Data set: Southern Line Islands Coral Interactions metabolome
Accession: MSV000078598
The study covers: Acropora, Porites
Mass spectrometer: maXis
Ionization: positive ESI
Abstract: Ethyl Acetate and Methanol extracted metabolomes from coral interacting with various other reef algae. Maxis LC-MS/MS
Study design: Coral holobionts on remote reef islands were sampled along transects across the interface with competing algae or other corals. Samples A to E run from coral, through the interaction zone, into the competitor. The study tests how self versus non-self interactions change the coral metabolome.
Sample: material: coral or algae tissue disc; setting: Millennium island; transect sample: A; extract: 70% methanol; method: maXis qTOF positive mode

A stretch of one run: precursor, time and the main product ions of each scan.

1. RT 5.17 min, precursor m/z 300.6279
142.120;742 / 144.128;554 / 148.980;504 / 185.134;514 / 187.125;554 / 216.918;504 / 220.028;623 / 238.181;583 / 244.132;999 / 250.170;495 / 262.143;574 / 265.194;504 / 268.947;594 / 269.045;504

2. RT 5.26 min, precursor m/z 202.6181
101.945;442 / 110.974;999 / 120.950;355 / 128.060;423 / 138.008;365 / 139.995;490 / 146.968;355 / 146.995;384 / 156.960;451 / 179.059;423 / 183.068;826 / 184.074;355 / 188.049;394 / 201.078;519

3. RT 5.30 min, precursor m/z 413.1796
119.082;668 / 183.136;290 / 195.115;278 / 219.086;804 / 237.107;296 / 243.133;290 / 244.971;337 / 262.250;999 / 263.264;290 / 322.989;816 / 340.994;431 / 341.995;307 / 366.035;396 / 384.052;834

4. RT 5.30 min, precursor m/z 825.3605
226.963;410 / 262.252;446 / 280.261;401 / 298.276;526 / 323.003;419 / 366.038;830 / 384.044;598 / 391.286;464 / 409.263;419 / 528.083;999 / 546.110;392 / 663.309;624 / 810.328;392 / 825.369;392

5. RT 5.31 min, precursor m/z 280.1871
80.101;617 / 94.037;468 / 98.958;999 / 107.083;468 / 116.984;574 / 119.079;489 / 126.966;489 / 133.065;500 / 135.052;521 / 149.135;606 / 155.083;584 / 201.078;542 / 201.867;468 / 239.171;510

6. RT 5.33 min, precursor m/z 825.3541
262.252;405 / 263.252;366 / 322.994;281 / 350.059;327 / 350.088;313 / 366.035;999 / 393.722;320 / 454.298;281 / 528.084;685 / 546.103;281 / 585.246;281 / 663.300;411 / 663.410;287 / 665.293;268

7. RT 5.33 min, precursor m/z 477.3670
124.120;135 / 144.096;113 / 250.175;999 / 251.177;298 / 267.148;113 / 269.061;128 / 280.982;133 / 298.678;113 / 352.435;116 / 365.207;165 / 407.305;128 / 424.850;180 / 445.992;125 / 469.897;123

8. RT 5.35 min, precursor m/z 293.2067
133.097;437 / 139.071;458 / 146.100;552 / 155.879;562 / 172.115;510 / 173.127;437 / 190.246;531 / 198.894;520 / 201.796;531 / 207.054;500 / 225.138;999 / 230.736;552 / 234.945;448 / 244.111;562

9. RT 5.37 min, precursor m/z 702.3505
133.095;308 / 165.156;200 / 207.175;226 / 245.225;217 / 261.036;204 / 262.249;999 / 280.261;369 / 281.267;182 / 313.057;191 / 356.866;187 / 373.101;195 / 455.258;317 / 464.894;256 / 546.608;248

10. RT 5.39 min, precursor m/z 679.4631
136.148;364 / 140.087;304 / 211.096;357 / 235.144;351 / 250.176;278 / 370.852;291 / 395.261;318 / 401.239;364 / 436.241;284 / 442.181;357 / 447.542;331 / 453.155;291 / 454.167;370 / 679.458;999

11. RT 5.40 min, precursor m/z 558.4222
117.090;999 / 133.082;484 / 175.137;454 / 251.178;444 / 252.182;464 / 298.923;464 / 365.117;545 / 381.226;464 / 411.865;454 / 432.876;454 / 474.358;444 / 482.786;444 / 492.080;545 / 522.365;545

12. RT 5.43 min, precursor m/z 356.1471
147.027;562 / 156.033;368 / 159.114;368 / 174.016;354 / 185.056;395 / 191.042;354 / 209.012;402 / 219.046;402 / 237.060;368 / 261.170;368 / 275.117;999 / 293.049;548 / 313.136;375 / 319.154;361

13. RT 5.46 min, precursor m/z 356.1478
95.084;287 / 131.080;308 / 147.030;321 / 156.034;225 / 158.993;252 / 170.991;280 / 194.088;221 / 228.052;633 / 275.119;999 / 279.033;225 / 293.050;270 / 311.060;346 / 313.144;408 / 314.146;259

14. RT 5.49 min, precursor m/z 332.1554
109.059;505 / 112.987;593 / 117.066;571 / 135.040;527 / 136.930;999 / 154.897;516 / 154.937;505 / 167.085;538 / 169.056;571 / 179.139;472 / 181.078;527 / 184.112;680 / 207.006;549 / 238.956;505

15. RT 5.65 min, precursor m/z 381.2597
129.046;452 / 136.932;460 / 139.038;426 / 151.064;417 / 172.069;547 / 173.075;460 / 210.177;417 / 234.077;487 / 260.920;495 / 280.349;443 / 303.243;434 / 304.989;426 / 316.996;460 / 381.261;999

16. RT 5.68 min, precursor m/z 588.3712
104.106;597 / 184.073;999 / 184.991;341 / 230.152;323 / 257.107;366 / 264.267;317 / 280.259;372 / 412.729;292 / 420.023;299 / 420.304;299 / 476.108;305 / 477.047;414 / 521.236;305 / 542.973;299

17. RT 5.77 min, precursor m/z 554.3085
119.082;551 / 207.103;273 / 259.256;355 / 260.238;404 / 261.032;371 / 263.075;311 / 268.122;295 / 276.266;999 / 294.280;306 / 295.095;306 / 320.255;284 / 385.684;284 / 422.151;317 / 443.822;289

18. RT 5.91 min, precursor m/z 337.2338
134.989;219 / 154.155;232 / 155.065;215 / 161.061;197 / 198.998;202 / 223.094;237 / 239.023;188 / 247.116;210 / 255.091;206 / 270.035;206 / 282.904;202 / 292.951;206 / 296.981;210 / 337.233;999

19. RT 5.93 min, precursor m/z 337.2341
105.068;202 / 109.063;207 / 111.078;207 / 130.052;212 / 169.014;237 / 174.976;257 / 189.041;232 / 202.121;222 / 263.863;227 / 274.887;217 / 278.051;247 / 320.228;207 / 335.213;217 / 337.235;999

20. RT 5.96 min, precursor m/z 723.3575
294.272;247 / 298.177;115 / 312.277;222 / 313.138;120 / 329.130;122 / 428.856;122 / 437.197;222 / 438.189;185 / 467.081;137 / 501.899;127 / 510.654;137 / 516.359;152 / 561.301;132 / 723.356;999

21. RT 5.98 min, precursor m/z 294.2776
83.920;546 / 105.070;407 / 107.091;527 / 109.103;389 / 117.070;389 / 119.080;527 / 120.083;398 / 123.082;426 / 131.092;647 / 135.083;490 / 137.062;999 / 161.134;453 / 179.142;564 / 190.906;472

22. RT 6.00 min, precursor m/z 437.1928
97.041;70 / 98.974;55 / 156.029;60 / 245.068;64 / 289.054;70 / 299.136;54 / 304.135;66 / 352.704;62 / 366.826;66 / 375.322;55 / 380.099;54 / 381.257;56 / 405.303;53 / 437.192;999

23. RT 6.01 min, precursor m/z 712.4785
178.168;52 / 262.249;108 / 280.262;999 / 281.260;175 / 282.273;103 / 298.273;180 / 299.277;196 / 358.160;51 / 367.688;53 / 384.704;50 / 437.190;185 / 438.194;61 / 454.180;74 / 553.286;50

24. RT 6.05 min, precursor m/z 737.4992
145.104;81 / 262.265;71 / 279.068;81 / 308.122;79 / 366.190;75 / 437.191;419 / 438.191;244 / 439.203;91 / 446.956;73 / 453.166;82 / 588.100;72 / 616.201;78 / 735.358;88 / 737.500;999

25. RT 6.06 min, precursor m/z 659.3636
132.101;547 / 164.116;663 / 256.113;519 / 279.204;538 / 315.035;884 / 335.256;624 / 337.085;480 / 357.200;500 / 378.049;547 / 419.277;739 / 421.199;547 / 437.191;999 / 438.201;759 / 547.003;519

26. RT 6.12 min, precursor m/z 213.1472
97.062;315 / 105.068;383 / 107.083;413 / 111.043;999 / 119.083;571 / 122.067;360 / 125.096;376 / 129.069;390 / 131.077;466 / 136.930;308 / 151.015;323 / 152.961;330 / 158.107;353 / 171.029;360

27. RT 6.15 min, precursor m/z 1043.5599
163.050;52 / 221.148;60 / 421.870;67 / 496.101;71 / 528.327;81 / 530.250;69 / 530.759;55 / 531.279;58 / 531.924;53 / 533.271;999 / 534.272;386 / 535.283;168 / 536.295;127 / 775.000;57

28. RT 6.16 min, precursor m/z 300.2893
95.088;395 / 100.076;427 / 107.084;556 / 133.072;403 / 133.101;403 / 134.094;419 / 135.114;781 / 171.112;395 / 196.198;387 / 252.267;524 / 252.906;427 / 264.266;637 / 282.275;999 / 284.295;411

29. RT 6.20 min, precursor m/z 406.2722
108.084;539 / 121.099;500 / 123.040;489 / 166.088;469 / 185.118;619 / 191.022;500 / 241.151;469 / 251.127;469 / 258.130;599 / 276.258;699 / 277.266;489 / 291.064;500 / 335.154;999 / 404.374;509

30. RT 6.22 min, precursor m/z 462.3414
104.106;990 / 132.097;439 / 179.022;132 / 248.093;161 / 256.238;152 / 265.132;161 / 273.148;178 / 281.113;161 / 285.234;132 / 291.169;201 / 315.156;144 / 349.196;166 / 371.174;138 / 462.344;999

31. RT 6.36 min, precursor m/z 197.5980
61.074;311 / 120.074;409 / 125.056;383 / 138.069;331 / 154.180;389 / 156.079;979 / 156.966;344 / 159.074;363 / 165.084;999 / 168.073;324 / 171.060;318 / 177.080;733 / 186.087;578 / 187.005;435

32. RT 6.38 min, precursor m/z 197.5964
96.939;377 / 121.046;522 / 126.032;400 / 129.055;415 / 147.069;415 / 156.074;999 / 158.970;876 / 159.074;446 / 163.090;407 / 165.083;738 / 174.973;653 / 175.029;423 / 177.081;377 / 186.089;515

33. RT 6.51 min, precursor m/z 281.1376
105.072;255 / 109.101;285 / 112.993;255 / 119.084;445 / 123.076;220 / 127.038;220 / 133.066;445 / 149.019;649 / 165.100;225 / 182.122;245 / 183.125;230 / 195.086;230 / 224.127;999 / 225.126;225

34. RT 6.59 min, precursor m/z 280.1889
82.989;349 / 109.099;363 / 121.018;426 / 124.993;321 / 133.103;349 / 136.928;782 / 149.024;433 / 150.025;699 / 151.025;328 / 156.972;349 / 165.097;328 / 224.128;999 / 248.146;377 / 250.144;349

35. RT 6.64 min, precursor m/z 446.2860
75.048;767 / 133.176;739 / 135.121;724 / 141.059;854 / 147.074;710 / 165.094;811 / 184.074;999 / 207.132;883 / 249.232;767 / 263.134;840 / 263.175;739 / 265.158;796 / 320.959;753 / 419.168;753

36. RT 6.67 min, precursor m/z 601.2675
157.014;671 / 184.071;607 / 284.980;620 / 318.237;747 / 319.225;873 / 335.077;594 / 337.106;671 / 339.287;999 / 376.414;797 / 426.275;696 / 441.343;620 / 454.459;671 / 521.263;747 / 567.315;607

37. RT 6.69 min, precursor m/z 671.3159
104.107;188 / 171.039;119 / 265.005;207 / 283.018;643 / 357.052;138 / 389.298;222 / 429.298;144 / 446.261;148 / 491.249;273 / 492.260;146 / 504.336;176 / 653.293;214 / 669.416;999 / 671.318;618

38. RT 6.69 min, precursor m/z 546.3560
104.106;440 / 112.925;194 / 146.980;291 / 184.073;422 / 339.289;206 / 361.263;200 / 364.128;155 / 457.293;352 / 458.308;170 / 483.170;152 / 485.259;999 / 486.269;622 / 486.382;149 / 525.222;234

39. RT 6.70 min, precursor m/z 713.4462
104.105;134 / 291.179;74 / 361.115;84 / 401.310;81 / 445.273;161 / 446.279;119 / 447.284;103 / 501.328;147 / 504.339;491 / 505.344;281 / 538.327;82 / 551.377;75 / 630.012;91 / 713.448;999

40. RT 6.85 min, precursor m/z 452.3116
91.052;146 / 98.982;208 / 111.078;203 / 142.033;156 / 147.045;146 / 155.009;228 / 280.298;999 / 281.295;203 / 289.142;218 / 298.306;284 / 318.173;269 / 335.173;176 / 337.202;163 / 449.299;146

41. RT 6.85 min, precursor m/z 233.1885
65.960;504 / 105.070;428 / 122.965;476 / 142.078;476 / 143.946;485 / 159.118;476 / 161.094;704 / 161.132;504 / 165.993;447 / 170.995;523 / 199.060;495 / 203.140;533 / 205.072;466 / 217.159;999

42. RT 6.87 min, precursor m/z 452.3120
181.091;145 / 280.298;999 / 281.300;398 / 291.102;154 / 298.308;421 / 305.107;215 / 305.674;165 / 306.172;157 / 315.952;174 / 346.309;145 / 377.246;145 / 383.187;168 / 386.201;145 / 403.315;142

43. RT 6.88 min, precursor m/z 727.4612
115.070;58 / 210.188;55 / 221.113;61 / 298.682;67 / 363.264;73 / 365.133;67 / 368.071;54 / 375.253;67 / 420.303;79 / 446.285;175 / 448.294;61 / 490.346;55 / 498.294;54 / 727.460;999

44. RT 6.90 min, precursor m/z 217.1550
91.052;489 / 117.038;541 / 123.076;385 / 130.978;437 / 131.084;437 / 133.153;291 / 134.096;510 / 134.932;291 / 141.062;333 / 142.078;999 / 142.997;406

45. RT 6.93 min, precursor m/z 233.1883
104.962;406 / 105.071;533 / 125.901;457 / 147.115;626 / 159.123;457 / 161.095;584 / 162.100;440 / 175.124;457 / 202.144;432 / 203.144;474 / 217.152;999 / 219.176;457 / 228.104;432 / 233.187;643

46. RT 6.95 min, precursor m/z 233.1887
105.070;257 / 129.069;257 / 131.003;318 / 133.063;530 / 133.092;340 / 134.101;279 / 137.055;268 / 160.087;262 / 172.084;262 / 173.065;268 / 201.121;296 / 204.909;279 / 217.159;999 / 219.171;340

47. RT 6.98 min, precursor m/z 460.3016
181.084;191 / 209.126;148 / 235.101;143 / 301.164;166 / 315.178;254 / 316.196;143 / 333.176;163 / 348.144;205 / 353.685;146 / 367.979;151 / 413.932;160 / 441.321;203 / 446.262;148 / 460.302;999

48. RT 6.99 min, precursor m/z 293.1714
104.108;414 / 105.064;446 / 106.035;446 / 120.085;425 / 145.099;468 / 152.079;446 / 160.138;468 / 180.062;999 / 182.043;500 / 197.100;468 / 206.995;489 / 233.067;584 / 266.980;436 / 286.104;553

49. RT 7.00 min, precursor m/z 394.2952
91.052;730 / 119.055;530 / 119.085;695 / 126.057;521 / 135.078;669 / 196.094;730 / 208.211;539 / 233.035;530 / 239.052;556 / 304.260;530 / 364.278;999 / 365.291;547 / 376.290;695 / 392.310;608

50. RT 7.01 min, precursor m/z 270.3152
98.974;428 / 99.043;999 / 104.109;476 / 119.087;428 / 144.051;447 / 146.055;438 / 168.996;552 / 169.030;457 / 171.106;476 / 172.112;780 / 178.897;476 / 184.107;438 / 201.016;466 / 243.084;438

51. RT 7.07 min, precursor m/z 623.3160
184.077;102 / 257.076;104 / 265.004;208 / 270.313;999 / 283.012;125 / 297.088;121 / 300.891;113 / 332.224;100 / 341.303;178 / 378.232;113 / 403.290;104 / 443.262;164 / 621.421;151 / 623.318;287

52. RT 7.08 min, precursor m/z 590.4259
133.082;477 / 177.108;366 / 209.116;444 / 222.144;305 / 245.108;316 / 247.201;488 / 270.313;411 / 291.225;905 / 301.140;994 / 319.163;999 / 319.231;372 / 320.189;377 / 321.199;372 / 335.262;383

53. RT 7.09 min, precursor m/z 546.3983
133.082;741 / 177.113;284 / 197.082;241 / 236.871;233 / 247.202;783 / 270.311;999 / 271.314;478 / 291.224;305 / 292.230;309 / 316.188;245 / 359.289;318 / 363.207;229 / 417.380;279 / 487.282;254

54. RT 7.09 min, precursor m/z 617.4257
121.079;586 / 133.084;827 / 193.126;574 / 247.197;907 / 248.213;620 / 270.317;838 / 292.234;597 / 297.033;689 / 327.024;632 / 347.268;586 / 349.172;850 / 364.216;999 / 499.284;574 / 586.359;562

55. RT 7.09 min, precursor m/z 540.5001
151.098;155 / 270.313;999 / 271.316;180 / 284.332;109 / 294.192;125 / 313.208;120 / 314.117;116 / 399.239;127 / 404.490;146 / 419.245;116 / 481.313;111 / 537.372;118 / 538.404;118 / 538.576;111

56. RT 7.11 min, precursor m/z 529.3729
66.888;611 / 121.065;799 / 162.133;588 / 165.086;999 / 171.117;821 / 175.142;766 / 184.072;766 / 185.069;666 / 189.098;655 / 248.216;611 / 258.270;611 / 291.227;899 / 325.877;611 / 341.301;644

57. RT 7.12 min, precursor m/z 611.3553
161.162;163 / 270.313;999 / 313.220;191 / 319.175;269 / 335.202;166 / 349.166;163 / 359.200;163 / 359.732;188 / 492.799;166 / 494.294;170 / 496.384;184 / 533.302;166 / 609.385;255 / 611.356;953

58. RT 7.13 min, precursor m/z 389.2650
95.086;500 / 123.113;366 / 134.101;441 / 147.084;408 / 149.022;999 / 189.066;450 / 201.045;433 / 219.019;433 / 219.172;375 / 270.032;516 / 271.106;375 / 297.901;441 / 373.016;475 / 387.281;391

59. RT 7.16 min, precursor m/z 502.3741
107.081;522 / 121.060;504 / 123.036;458 / 123.085;467 / 131.064;449 / 153.023;467 / 165.092;788 / 235.125;660 / 291.145;477 / 359.206;706 / 360.220;522 / 421.218;578 / 445.272;999 / 499.296;623

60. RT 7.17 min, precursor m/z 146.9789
91.054;472 / 107.045;427 / 119.062;336 / 131.961;999 / 133.953;318 / 134.091;218

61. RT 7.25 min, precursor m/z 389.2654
104.999;223 / 118.918;211 / 136.929;999 / 154.940;619 / 155.063;219 / 172.947;514 / 174.944;325 / 180.974;211 / 192.954;421 / 210.967;341 / 216.981;215 / 253.143;211 / 256.993;223 / 294.304;430

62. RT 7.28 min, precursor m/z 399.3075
119.086;241 / 125.030;160 / 133.026;211 / 133.064;205 / 135.080;267 / 136.933;202 / 197.004;199 / 203.127;163 / 260.165;185 / 337.275;189 / 349.270;160 / 366.411;172 / 397.289;215 / 399.309;999

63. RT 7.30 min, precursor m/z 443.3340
148.066;69 / 164.923;99 / 165.087;273 / 171.086;72 / 181.115;159 / 209.056;69 / 225.070;74 / 227.144;71 / 254.139;78 / 294.210;71 / 349.271;71 / 385.368;71 / 424.105;71 / 443.332;999

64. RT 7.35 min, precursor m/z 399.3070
104.108;139 / 105.068;107 / 129.055;105 / 151.150;105 / 154.088;105 / 163.148;105 / 176.112;116 / 231.207;118 / 259.157;110 / 265.064;110 / 297.901;103 / 313.983;107 / 349.180;103 / 399.306;999

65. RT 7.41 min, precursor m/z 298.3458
97.965;531 / 104.106;999 / 118.920;489 / 122.018;572 / 136.932;687 / 137.004;541 / 139.034;541 / 161.959;562 / 162.943;562 / 166.064;510 / 170.106;500 / 170.789;562 / 176.954;541 / 210.963;531

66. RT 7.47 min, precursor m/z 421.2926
96.090;452 / 135.121;565 / 199.018;556 / 207.115;509 / 214.064;434 / 215.181;462 / 250.140;443 / 309.172;443 / 310.168;744 / 311.035;537 / 335.209;434 / 403.289;999 / 419.279;792 / 421.286;594

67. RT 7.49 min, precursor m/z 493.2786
123.041;539 / 123.118;480 / 127.038;839 / 162.053;460 / 203.017;539 / 279.151;490 / 321.122;669 / 356.058;490 / 362.850;460 / 427.280;470 / 433.257;709 / 445.286;529 / 491.322;999 / 493.274;699

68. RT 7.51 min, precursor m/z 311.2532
109.103;916 / 114.092;882 / 137.055;766 / 141.036;782 / 146.966;782 / 161.096;816 / 175.118;849 / 177.023;766 / 192.911;782 / 193.118;899 / 222.910;849 / 235.077;849 / 268.921;999 / 276.140;766

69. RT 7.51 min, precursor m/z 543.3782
175.131;377 / 195.015;303 / 215.146;285 / 268.171;285 / 270.982;291 / 302.205;999 / 307.769;360 / 389.240;508 / 415.354;308 / 421.437;297 / 447.301;314 / 485.298;571 / 498.476;320 / 499.481;314

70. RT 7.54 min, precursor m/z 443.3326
123.043;86 / 128.168;102 / 147.123;92 / 181.084;86 / 217.074;86 / 222.064;88 / 224.181;94 / 235.138;96 / 275.112;86 / 287.189;90 / 333.168;98 / 360.269;98 / 376.249;96 / 443.331;999

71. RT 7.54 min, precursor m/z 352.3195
103.052;485 / 105.073;523 / 109.100;466 / 128.153;466 / 142.156;552 / 147.082;457 / 157.100;580 / 181.148;476 / 182.119;999 / 182.194;504 / 184.983;571 / 187.147;495 / 201.110;542 / 249.214;485

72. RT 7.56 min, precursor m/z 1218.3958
104.107;258 / 392.311;204 / 549.179;240 / 550.179;164 / 558.402;218 / 568.247;164 / 609.200;999 / 609.281;186 / 610.200;320 / 611.204;528 / 612.197;173 / 627.220;213 / 851.194;164 / 1099.805;204

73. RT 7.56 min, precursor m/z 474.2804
111.080;351 / 117.068;468 / 121.066;351 / 147.113;523 / 194.127;367 / 202.123;999 / 237.147;437 / 256.082;437 / 281.190;663 / 369.151;437 / 387.323;476 / 411.211;367 / 413.159;359 / 474.279;890

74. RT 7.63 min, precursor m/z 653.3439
374.299;232 / 375.301;276 / 377.224;211 / 531.331;162 / 549.321;216 / 557.293;160 / 561.273;167 / 575.317;203 / 576.315;167 / 591.354;165 / 593.328;355 / 609.350;193 / 635.333;453 / 653.341;999

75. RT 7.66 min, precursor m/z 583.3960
125.065;222 / 150.088;234 / 171.125;272 / 175.130;222 / 186.132;230 / 302.206;999 / 303.207;414 / 341.179;268 / 451.267;226 / 502.108;242 / 580.394;677 / 581.382;263 / 581.389;217 / 583.392;773

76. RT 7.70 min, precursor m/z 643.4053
262.749;136 / 269.120;131 / 286.303;192 / 313.261;136 / 325.198;178 / 326.195;119 / 335.165;122 / 341.176;999 / 342.182;419 / 345.157;279 / 359.185;206 / 363.288;199 / 374.311;117 / 536.256;119

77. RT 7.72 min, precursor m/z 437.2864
125.956;495 / 135.116;505 / 157.079;553 / 165.050;572 / 176.111;505 / 227.134;495 / 265.216;679 / 281.286;495 / 305.172;514 / 390.345;533 / 403.279;563 / 408.263;659 / 434.354;505 / 435.252;999

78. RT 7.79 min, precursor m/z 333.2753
79.934;197 / 98.973;182 / 121.099;232 / 134.959;205 / 136.048;194 / 151.032;190 / 158.981;182 / 183.117;190 / 213.072;194 / 216.971;182 / 224.124;999 / 251.190;391 / 257.130;178 / 276.034;201

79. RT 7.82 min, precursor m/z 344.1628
111.114;811 / 120.032;923 / 121.101;792 / 135.117;923 / 139.003;999 / 160.082;886 / 221.181;980 / 229.073;980 / 240.086;886 / 248.931;942 / 274.166;792 / 284.736;829 / 301.140;886 / 305.173;829

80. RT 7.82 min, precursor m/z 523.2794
104.104;715 / 134.982;963 / 209.010;331 / 354.362;319 / 387.042;301 / 389.304;775 / 411.285;378 / 475.359;301 / 487.354;307 / 505.260;609 / 520.810;307 / 521.217;367 / 521.298;396 / 523.280;999

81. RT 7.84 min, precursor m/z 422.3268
51.039;588 / 95.092;688 / 110.105;577 / 123.041;999 / 147.113;599 / 166.086;654 / 224.103;666 / 243.910;688 / 261.168;566 / 276.137;577 / 294.272;877 / 321.384;566 / 342.272;588 / 392.312;877

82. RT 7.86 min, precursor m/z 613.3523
105.068;504 / 135.114;447 / 136.090;487 / 157.099;877 / 238.163;455 / 264.145;487 / 283.125;463 / 317.233;609 / 321.184;707 / 334.280;536 / 361.269;999 / 365.212;455 / 545.275;561 / 611.412;585

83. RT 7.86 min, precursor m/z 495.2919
109.098;406 / 121.105;455 / 123.083;406 / 163.075;747 / 183.062;569 / 185.076;975 / 236.103;471 / 267.243;422 / 268.076;414 / 322.343;999 / 340.352;422 / 393.241;414 / 493.281;552 / 495.288;828

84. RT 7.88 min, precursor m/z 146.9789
115.052;976 / 119.057;999 / 121.062;749 / 121.962;818 / 131.957;976 / 132.089;272 / 133.072;954 / 135.101;931

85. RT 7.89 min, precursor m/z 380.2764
73.080;550 / 145.099;489 / 157.097;459 / 162.984;520 / 165.051;449 / 182.082;438 / 191.994;449 / 203.008;438 / 222.135;571 / 278.254;479 / 280.113;459 / 311.190;999 / 329.191;469 / 337.220;438

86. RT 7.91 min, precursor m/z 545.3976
124.083;118 / 168.958;104 / 197.080;100 / 200.154;120 / 201.124;102 / 208.176;106 / 221.068;104 / 291.180;110 / 295.151;110 / 305.208;114 / 333.205;104 / 399.244;100 / 431.254;116 / 545.400;999

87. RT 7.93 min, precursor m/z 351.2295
109.072;770 / 119.084;819 / 121.105;835 / 124.118;802 / 137.060;753 / 145.015;868 / 154.118;786 / 164.081;999 / 178.168;770 / 199.094;999 / 233.043;868 / 237.150;753 / 253.128;737 / 333.168;753

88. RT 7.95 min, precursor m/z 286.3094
105.071;500 / 109.096;362 / 119.081;330 / 121.092;330 / 126.037;338 / 131.084;999 / 133.098;370 / 135.119;427 / 153.020;354 / 159.117;483 / 183.066;354 / 210.231;451 / 232.924;370 / 272.878;362

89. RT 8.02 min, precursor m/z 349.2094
101.060;395 / 123.076;395 / 142.076;379 / 174.143;419 / 179.140;999 / 182.991;403 / 191.193;395 / 193.152;443 / 203.143;395 / 207.055;387 / 216.014;379 / 219.174;637 / 236.161;427 / 242.120;516

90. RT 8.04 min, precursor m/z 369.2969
88.889;206 / 133.031;214 / 163.002;210 / 163.103;234 / 164.055;222 / 169.095;234 / 209.003;222 / 268.259;234 / 301.098;230 / 306.217;210 / 343.186;222 / 350.159;210 / 351.159;300 / 369.296;999

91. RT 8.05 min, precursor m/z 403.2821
101.056;369 / 107.085;340 / 110.971;326 / 155.066;326 / 171.137;999 / 185.134;398 / 279.041;340 / 291.234;565 / 327.204;333 / 331.006;405 / 331.202;348 / 372.275;333 / 393.751;355 / 401.308;695
